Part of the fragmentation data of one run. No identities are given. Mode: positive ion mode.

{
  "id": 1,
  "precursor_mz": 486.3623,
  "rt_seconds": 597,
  "data": {"198.1135": 77.8,"295.1903": 96.3,"306.9059": 85.2,"362.9223": 81.5,"417.2229": 83.3,"418.9116": 83.3,"422.2216": 85.2,"460.1266": 72.2,"475.8794": 77.8,"484.7727": 100.0}
}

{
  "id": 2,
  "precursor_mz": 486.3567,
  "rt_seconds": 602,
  "data": {"188.1032": 100.0,"247.0103": 30.6,"270.9736": 73.5,"322.1491": 73.5,"350.9450": 71.4,"400.3565": 10.2,"428.2177": 38.8,"483.3064": 28.6,"484.3176": 57.1}
}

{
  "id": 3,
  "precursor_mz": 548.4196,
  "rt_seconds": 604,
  "data": {"135.0023": 42.3,"249.1830": 55.9,"307.7474": 50.4,"308.2344": 100.0,"336.2601": 39.6,"433.8581": 44.1,"515.3420": 51.4,"527.3450": 49.6,"545.3821": 54.9,"546.4940": 54.1}
}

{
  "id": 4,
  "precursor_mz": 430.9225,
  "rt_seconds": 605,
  "data": {"133.0829": 14.5,"158.9579": 17.5,"226.9508": 100.0,"228.9490": 19.4,"244.0137": 17.1,"361.1478": 14.8,"365.1413": 15.2,"387.2257": 12.9,"397.2198": 19.4,"429.3180": 14.5}
}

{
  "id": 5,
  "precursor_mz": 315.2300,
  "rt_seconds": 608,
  "data": {"221.9235": 6.3,"229.2556": 4.8,"258.1552": 5.7,"270.2627": 4.9,"287.0645": 8.4,"313.1820": 6.4,"313.2296": 6.6,"313.3650": 4.5,"315.2280": 100.0}
}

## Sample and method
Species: Homo sapiens
MS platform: maXis
Preparation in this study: Moist swabs (50% ethanol), extracted in ethanol-water (1:1); reverse-phase C18 LC, ESI positive, Bruker maXis Impact MS/MS.
Material: skin swab
Clinical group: healthy
Method: electrospray ionization (positive), C18 reverse phase, maXis Impact
Extract: ethanol-water (1:1)
Dataset: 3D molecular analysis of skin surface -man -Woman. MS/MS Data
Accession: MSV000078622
